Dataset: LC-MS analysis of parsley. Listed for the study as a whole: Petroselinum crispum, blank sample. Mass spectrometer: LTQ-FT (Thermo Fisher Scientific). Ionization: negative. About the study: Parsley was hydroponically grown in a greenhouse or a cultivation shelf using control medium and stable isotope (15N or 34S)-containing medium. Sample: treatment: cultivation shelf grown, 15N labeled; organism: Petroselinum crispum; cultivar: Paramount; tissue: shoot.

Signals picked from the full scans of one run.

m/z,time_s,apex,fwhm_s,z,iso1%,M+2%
483.0736,2510,3.0e4,30,-,-,-
839.1759,2510,2.9e4,34,-,-,-
966.1294,2510,2.6e4,30,-,-,-
613.6953,2510,2.6e4,34,-,-,-
482.1034,2510,2.6e4,33,-,-,-
479.8550,2510,2.5e4,30,-,-,-
483.7225,2510,2.5e4,36,-,-,-
615.7941,2510,2.4e4,34,-,-,-
674.4886,2510,2.3e4,31,-,-,-
562.5153,2510,2.2e4,27,-,-,-
564.7204,2510,2.2e4,27,-,-,-
559.4565,2510,2.1e4,36,-,-,-
561.6379,2510,2.1e4,29,-,-,-
130.2410,2512,7.4e4,18,-,-,-
977.2967,2512,4.6e4,18,1,48,-
747.0974,2512,4.6e4,33,-,-,-
959.3438,2512,4.5e4,16,1,48,-
748.6506,2512,4.5e4,31,-,-,-
1069.3818,2512,3.7e4,16,-,-,-
847.2900,2512,3.5e4,14,-,-,-
846.0767,2512,3.1e4,38,-,-,-
459.1150,2512,3.1e4,27,-,-,-
1343.9082,2512,2.8e4,40,-,-,-
1348.9408,2512,2.6e4,47,-,-,-
130.4418,2512,2.2e4,21,-,-,-
654.3509,2512,2.1e4,23,-,-,-
655.1447,2512,2.1e4,20,-,-,-
1354.0129,2512,2.1e4,45,-,-,-
589.1784,2514,1.0e5,22,1,26,-
769.2209,2514,9.0e4,22,1,44,-
893.3111,2514,8.3e4,16,1,53,18
417.1772,2514,7.9e4,24,1,26,-
652.1815,2514,5.2e4,25,1,47,-
651.2228,2514,4.5e4,23,1,32,-
325.0857,2514,3.7e4,25,-,-,-
673.2275,2514,3.5e4,35,-,-,-
651.1491,2514,2.6e4,21,1,44,-
651.2333,2514,2.5e4,23,1,40,-
671.9710,2514,2.2e4,32,-,-,-
651.1336,2514,2.1e4,18,-,-,-
419.1927,2517,1.1e5,22,1,20,-
667.1887,2517,8.2e4,19,1,32,-
861.2841,2517,6.6e4,20,1,57,15
1035.2663,2517,5.3e4,13,1,49,-
861.2113,2517,5.1e4,13,-,-,-
835.3630,2517,4.4e4,18,1,51,-
614.1949,2517,3.9e4,15,-,-,-
841.2431,2517,3.6e4,15,-,-,-
373.1870,2517,3.5e4,26,-,-,-
690.9669,2517,3.5e4,24,-,-,-
1127.6481,2517,3.4e4,33,-,-,-
837.3418,2517,3.1e4,31,-,-,-
552.7765,2517,3.0e4,15,-,-,-
789.6771,2517,2.7e4,24,-,-,-
731.2783,2517,2.7e4,22,-,-,-
755.2781,2517,2.7e4,17,-,-,-
857.2740,2517,2.7e4,18,-,-,-
919.3106,2517,2.6e4,22,-,-,-
871.2535,2517,2.3e4,28,-,-,-
923.3209,2519,5.3e4,15,1,59,-
829.2784,2519,5.1e4,13,1,33,-
633.2412,2519,5.1e4,24,-,-,-
757.2571,2519,3.7e4,34,1,48,-
1009.2856,2519,3.2e4,11,1,48,-
613.2147,2519,2.6e4,22,-,-,-
889.3733,2519,2.2e4,24,1,60,-
805.3157,2519,2.1e4,24,-,-,-
883.2888,2521,1.2e5,15,1,51,6
471.1876,2521,5.4e4,19,1,28,-
427.1978,2521,3.5e4,19,-,-,-
873.3547,2521,2.7e4,8,-,-,-
1051.2980,2521,2.6e4,10,-,-,-
909.3273,2521,2.1e4,31,1,47,-
719.2777,2523,5.7e4,21,1,34,-
473.2033,2523,5.5e4,15,1,25,-
581.1879,2523,2.8e4,12,-,-,-
859.3621,2523,2.8e4,12,1,45,-
475.2188,2523,2.4e4,12,-,-,-
867.2209,2523,2.3e4,14,-,-,-
933.2314,2523,2.1e4,12,1,56,-
325.0887,2523,2.1e4,6,-,-,-
823.1942,2525,9.0e4,13,1,49,-
455.1691,2525,6.1e4,12,-,-,-
867.2701,2525,5.5e4,12,1,45,-
643.2246,2525,5.1e4,18,1,32,-
783.2355,2527,4.9e4,17,1,43,-
579.2662,2527,3.9e4,15,1,26,-
393.1768,2527,2.1e4,13,-,-,-
557.1877,2529,9.4e4,15,1,24,-
593.2089,2529,5.2e4,21,1,23,-
749.1938,2529,4.5e4,22,-,-,-
439.1822,2529,3.3e4,11,1,24,98
667.2245,2529,3.2e4,17,1,33,-
547.1675,2529,2.7e4,15,1,29,-
523.1672,2529,2.6e4,21,1,24,-
715.2458,2529,2.1e4,20,1,39,-
671.2558,2529,2.1e4,15,1,42,-
337.0929,2531,1.0e5,25,1,18,-
607.1307,2531,5.8e4,15,1,36,-
841.2051,2531,3.4e4,15,1,56,-
499.2187,2531,3.2e4,15,1,19,-
655.2619,2531,2.2e4,45,-,-,-
375.1660,2532,7.9e4,15,1,20,-
829.3501,2532,7.6e4,15,1,38,14
709.2351,2532,3.4e4,15,-,-,-
519.1723,2532,3.0e4,15,1,26,-
833.3455,2532,2.5e4,17,1,41,-
759.2932,2534,7.8e4,13,1,36,8
981.2896,2534,6.2e4,9,1,46,-
947.2460,2534,5.8e4,11,1,49,12
387.1297,2534,5.0e4,17,1,16,-
345.1555,2534,4.8e4,15,1,21,-
875.3921,2534,4.5e4,11,1,37,-
341.1241,2534,3.2e4,17,-,-,-
675.1931,2534,3.2e4,15,1,39,-
581.3181,2534,3.0e4,19,-,-,-
463.2188,2534,2.8e4,15,1,21,-
713.2874,2534,2.7e4,13,1,26,-
1021.2475,2536,1.0e5,17,1,53,16
915.3510,2536,6.7e4,13,1,43,-
841.3502,2536,4.2e4,11,1,42,-
743.1676,2536,2.5e4,13,1,44,-
503.2501,2538,8.7e4,13,1,26,-
649.2345,2538,2.6e4,15,-,-,-
593.2815,2540,1.1e5,19,1,26,5
897.2311,2540,4.2e4,15,1,40,-
431.1924,2540,4.1e4,13,-,-,-
545.1514,2542,9.0e4,21,1,32,-
583.2245,2542,4.9e4,45,1,37,-
695.2192,2542,3.1e4,22,1,33,-
655.2547,2544,6.2e4,20,1,41,-
877.3349,2544,3.3e4,11,1,47,-
873.3034,2546,5.9e4,17,1,46,7
865.3354,2546,2.1e4,17,1,43,-
613.2134,2548,6.9e4,16,1,31,-
465.2344,2548,5.4e4,16,1,25,-
451.1821,2548,4.6e4,22,1,19,-
771.1988,2548,3.9e4,22,1,35,-
959.3404,2548,3.3e4,12,1,46,17
497.2241,2548,2.9e4,20,-,-,-
461.2029,2550,1.1e5,23,1,21,-
453.2341,2550,3.4e4,14,1,22,-
1013.4815,2550,3.3e4,12,1,56,19
1039.2946,2550,3.2e4,12,1,47,-
827.2043,2550,2.3e4,12,1,49,-
1009.4505,2552,8.4e4,12,1,52,-
1095.4884,2552,3.3e4,12,1,57,-
1001.4820,2552,2.5e4,10,1,58,-
543.1721,2554,2.7e4,18,1,33,-
681.2608,2554,2.5e4,14,1,24,-
725.1933,2556,5.2e4,27,1,34,-
591.2656,2556,4.0e4,41,-,-,-
595.2241,2558,4.3e4,23,-,-,-
1137.4273,2558,3.2e4,12,1,46,-
377.1818,2558,3.0e4,16,-,-,-
479.2135,2558,2.2e4,16,-,-,-
847.3251,2558,2.2e4,16,1,45,-
817.3137,2558,2.1e4,18,1,42,-
385.1140,2560,7.8e4,20,1,17,-
651.2503,2560,2.4e4,18,1,24,-
1069.3050,2560,2.2e4,12,1,50,-
897.1955,2560,2.1e4,13,1,38,-
1051.3901,2562,7.3e4,15,1,43,20
975.3004,2562,3.6e4,13,1,36,-
1177.3854,2564,3.3e4,15,1,57,-
441.1979,2564,3.3e4,15,-,-,-
463.1824,2564,3.1e4,15,-,-,-
855.3873,2564,2.4e4,24,1,35,-
1075.3452,2565,2.6e4,9,1,43,-
1169.3227,2565,2.5e4,11,1,54,-
690.9626,2565,2.1e4,27,-,-,-
829.3081,2565,2.1e4,50,-,-,-
697.3651,2567,8.7e4,13,1,31,-
383.1347,2567,5.6e4,20,1,22,-
709.2713,2567,2.8e4,15,1,40,-
761.2521,2567,2.5e4,18,-,-,-
545.1880,2569,8.3e4,20,1,24,-
983.3629,2569,5.9e4,16,1,38,-
341.1241,2569,4.2e4,18,1,22,-
1083.4079,2569,4.1e4,14,1,60,-
395.1923,2569,3.9e4,20,1,16,-
433.2081,2569,3.4e4,16,-,-,-
625.1409,2569,3.0e4,18,1,31,-
723.1988,2569,2.9e4,20,1,41,-
689.7232,2569,2.9e4,10,-,-,-
1256.4295,2569,2.3e4,21,-,-,-
1003.3314,2569,2.1e4,14,1,55,-
1093.4364,2571,5.1e4,12,1,54,-
475.2186,2571,3.7e4,22,1,23,-
503.2501,2571,3.3e4,17,1,24,-
459.1509,2571,3.2e4,18,1,28,-
393.1766,2571,3.1e4,24,1,16,-
335.1712,2571,2.5e4,18,-,-,-
940.2821,2571,2.3e4,23,-,-,-
349.1868,2571,2.2e4,20,-,-,-
863.3199,2571,2.1e4,20,1,38,-
1063.3902,2571,2.0e4,16,1,50,-
609.1461,2573,6.5e4,17,1,31,-
913.3725,2573,4.9e4,13,1,48,-
1085.3893,2575,1.1e5,11,1,66,18
859.4192,2575,8.6e4,36,1,39,10
989.3310,2575,6.3e4,15,1,53,16
485.2242,2575,4.3e4,15,1,26,-
355.0857,2575,4.0e4,21,1,20,-
825.2108,2575,3.6e4,15,1,31,-
443.1923,2575,2.9e4,15,-,-,-
653.2087,2575,2.7e4,15,-,-,-
565.1804,2575,2.4e4,13,-,-,-
973.3950,2575,2.1e4,15,1,52,-
499.2188,2578,2.8e4,17,1,25,-
585.1592,2578,2.4e4,24,1,26,-
939.2786,2580,4.7e4,23,-,-,-
749.2428,2580,2.9e4,15,1,35,-
521.1877,2580,2.4e4,15,-,-,-
453.1977,2580,2.2e4,23,-,-,-
711.1783,2582,4.1e4,17,1,34,-
1255.4259,2582,3.0e4,21,-,-,-
1159.3667,2584,9.3e4,11,1,61,24
689.7229,2584,4.7e4,11,-,-,-
823.2437,2584,4.0e4,15,1,34,-
769.3862,2584,2.4e4,25,1,44,-
521.2031,2586,4.7e4,17,1,36,-
512.2429,2586,2.3e4,19,-,-,-
857.4030,2589,6.5e4,36,1,43,-
641.3027,2589,5.9e4,15,1,25,-
763.2816,2589,3.2e4,17,1,31,-
695.2275,2589,3.1e4,15,1,44,-
1107.4073,2589,2.7e4,13,-,-,-
977.2585,2589,2.4e4,15,1,58,-
843.3237,2591,9.7e4,15,1,45,12
419.1924,2591,4.5e4,17,-,-,-
771.4022,2591,2.3e4,15,1,33,-
655.2547,2593,5.2e4,21,1,37,-
583.2244,2593,4.3e4,17,-,-,-
581.3179,2593,2.7e4,28,-,-,-
695.3495,2595,5.2e4,28,1,33,-
379.1974,2595,2.5e4,15,-,-,-
567.2659,2597,4.6e4,13,1,27,-
647.2190,2597,4.0e4,15,1,31,-
495.2085,2601,3.1e4,15,-,-,-
461.2394,2601,2.9e4,17,-,-,-
473.2029,2601,2.8e4,30,1,31,-
519.1721,2603,6.7e4,19,1,26,-
395.1922,2603,6.7e4,44,1,18,-
473.1664,2603,5.9e4,15,1,20,-
415.1610,2603,5.3e4,21,1,21,-
809.3451,2603,3.0e4,17,1,47,-
923.3045,2603,2.9e4,17,-,-,-
711.3446,2603,2.9e4,15,1,33,-
771.2715,2605,8.5e4,17,1,39,-
741.1885,2605,4.9e4,15,1,35,-
829.2776,2605,4.9e4,13,1,41,-
821.3452,2605,4.1e4,15,1,38,-
1045.3342,2605,3.6e4,22,1,48,18
695.1832,2605,2.4e4,24,1,39,-
867.3505,2605,2.4e4,15,1,39,-
665.3027,2605,2.1e4,22,-,-,-
769.2562,2607,4.5e4,22,1,39,-
569.2243,2607,3.6e4,15,1,32,-
829.3143,2607,3.0e4,20,1,45,-
729.2554,2607,3.0e4,22,1,36,-
879.3298,2607,2.1e4,13,-,-,-
619.1880,2610,3.0e4,15,1,21,-
787.2094,2610,2.2e4,15,-,-,-
355.1035,2612,6.4e4,24,-,-,-
569.2454,2612,6.1e4,13,1,26,-
545.2243,2612,3.0e4,16,-,-,-
809.3091,2612,2.4e4,15,1,33,-
895.4187,2612,2.3e4,18,1,50,-
1009.5056,2612,2.1e4,16,1,59,-
1075.3448,2614,5.0e4,11,1,43,14
717.2611,2614,5.0e4,18,1,32,-
361.1504,2614,4.7e4,18,1,12,-
849.3591,2614,4.1e4,13,1,41,-
691.2456,2614,2.2e4,16,1,31,-
703.2277,2616,1.1e5,20,1,37,7
613.2138,2616,7.9e4,16,1,31,-
901.2989,2616,4.6e4,11,1,47,-
547.1132,2616,2.3e4,20,-,-,-
923.3204,2616,2.1e4,13,1,55,-
451.1820,2616,2.1e4,16,-,-,-
591.1930,2619,1.0e5,18,1,28,5
545.1880,2619,6.6e4,16,1,25,-
703.1675,2619,5.9e4,13,1,41,-
535.1822,2619,2.9e4,16,1,28,-
591.1719,2619,2.1e4,24,1,35,-
741.3007,2621,2.6e4,27,1,39,-
373.1504,2621,2.1e4,16,-,-,-
565.1927,2623,1.1e5,15,1,28,-
697.3650,2623,6.2e4,20,1,33,-
349.1868,2623,3.0e4,39,1,24,-
1089.3239,2623,2.6e4,11,1,42,-
393.1767,2625,4.1e4,39,-,-,-
1081.2769,2625,3.1e4,15,1,48,-
501.2344,2625,2.7e4,18,1,33,-
741.2396,2625,2.6e4,15,1,32,-
303.0667,2628,5.0e4,20,1,13,-
1037.2871,2628,4.1e4,13,1,58,43
347.0566,2628,4.0e4,22,-,-,-
715.3757,2628,2.1e4,15,1,29,-
657.2033,2628,2.1e4,18,1,41,-
765.2376,2630,1.0e5,13,1,34,10
857.4032,2630,5.6e4,15,1,48,-
736.2302,2630,4.0e4,18,-,-,-
633.2399,2630,3.5e4,20,1,37,-
433.1141,2630,2.5e4,15,-,-,-
1067.2982,2630,2.4e4,13,1,56,-
375.1660,2632,1.1e5,18,1,17,-
431.1559,2632,4.8e4,13,1,17,-
719.2320,2632,3.8e4,13,-,-,-
579.1719,2632,2.0e4,18,-,-,-
583.3335,2634,4.1e4,28,1,30,-
441.1977,2634,3.7e4,15,1,21,-
693.2605,2634,2.3e4,17,1,36,-
467.1196,2636,6.0e4,15,1,20,-
609.2190,2636,4.4e4,34,1,30,-
547.2399,2639,7.7e4,15,1,25,-
419.1921,2639,5.5e4,9,-,-,-
609.1461,2639,3.8e4,17,1,28,-
857.1997,2639,2.6e4,17,1,32,-
607.2611,2641,2.2e4,13,1,36,-
547.1672,2641,2.1e4,19,-,-,-
729.2552,2643,3.6e4,19,1,37,-
1069.3062,2645,3.5e4,28,1,56,-
713.2607,2647,5.7e4,23,1,40,-
483.2085,2647,3.8e4,19,1,24,-
755.1829,2647,3.6e4,14,1,32,-
547.2038,2647,2.7e4,19,1,22,-
761.2661,2649,7.3e4,32,1,37,9
945.4195,2649,4.2e4,23,1,50,-
631.1884,2649,3.5e4,23,1,25,-
695.1464,2649,3.2e4,19,1,30,-
871.3821,2649,2.8e4,17,1,45,-
1019.4570,2649,2.3e4,23,1,46,-
277.0614,2649,2.2e4,40,-,-,-
383.1347,2651,9.3e4,21,1,19,-
1351.3678,2651,7.5e4,17,1,56,23
1093.3638,2651,4.8e4,19,1,55,26
373.1867,2651,4.8e4,25,1,23,-
1129.3855,2651,2.8e4,14,1,54,-
631.2248,2653,7.3e4,23,1,33,-
835.3612,2653,5.8e4,19,1,37,-
587.1985,2653,5.7e4,19,1,29,-
877.2987,2653,3.7e4,17,1,43,-
783.3661,2653,2.7e4,17,1,41,-
417.1767,2655,9.1e4,26,-,-,-
465.1980,2655,4.0e4,17,1,25,-
1163.3701,2655,3.9e4,13,1,59,22
603.1570,2655,3.5e4,21,1,29,-
701.2604,2655,2.1e4,22,-,-,-
487.1822,2657,6.5e4,36,1,24,-
697.3650,2657,5.8e4,49,-,-,-
905.3670,2657,5.5e4,15,1,39,-
1139.3712,2657,4.6e4,13,1,49,22
951.3719,2657,4.2e4,11,1,32,-
655.2553,2657,3.8e4,21,1,45,-
613.2503,2657,3.6e4,15,1,33,-
420.1957,2657,2.8e4,23,-,-,-
849.3407,2657,2.2e4,17,-,-,-
881.3661,2660,5.3e4,12,1,42,-
785.2776,2660,2.4e4,15,1,42,-
881.4023,2660,2.2e4,16,1,51,-
417.2131,2662,3.5e4,18,1,26,-
841.4081,2662,3.2e4,14,1,39,-
855.3876,2664,3.2e4,26,1,32,-
477.1980,2664,2.4e4,21,1,29,-
737.1886,2664,2.2e4,18,1,34,-
921.4345,2665,7.6e4,13,1,44,-
597.2401,2665,5.5e4,20,-,-,-
943.4027,2665,3.9e4,32,1,43,-
729.3913,2665,3.8e4,32,1,39,-
559.1669,2665,2.4e4,20,1,30,-
968.4436,2665,2.4e4,12,-,-,-
589.2500,2667,8.9e4,15,1,28,-
687.2137,2667,8.2e4,15,1,31,-
637.2713,2667,3.4e4,11,1,33,-
615.1930,2667,3.1e4,24,-,-,-
767.3708,2669,3.8e4,15,1,40,-
855.2882,2669,3.6e4,36,1,55,-
566.2454,2669,3.2e4,13,-,-,-
919.4189,2669,3.1e4,13,1,66,-
869.4021,2669,2.5e4,13,1,40,-
457.1715,2671,4.6e4,16,1,23,-
501.2344,2671,2.8e4,22,-,-,-
733.2204,2675,5.6e4,16,1,38,-
635.1256,2675,4.6e4,16,1,35,-
613.2136,2675,4.4e4,14,1,32,-
433.1714,2675,2.6e4,20,-,-,-
629.1722,2677,5.4e4,18,1,31,-
813.3759,2677,5.1e4,12,1,40,-
769.3865,2677,4.4e4,20,1,38,-
463.2187,2677,3.5e4,26,1,23,-
593.2815,2677,3.5e4,28,1,34,-
811.3599,2677,3.4e4,14,1,40,-
883.3814,2677,2.9e4,12,1,37,-
529.2140,2677,2.5e4,12,-,-,-
685.2650,2677,2.2e4,14,1,33,-
763.2218,2679,4.0e4,14,1,35,-
727.3754,2679,3.1e4,14,1,40,-
483.2084,2679,2.9e4,14,1,29,-
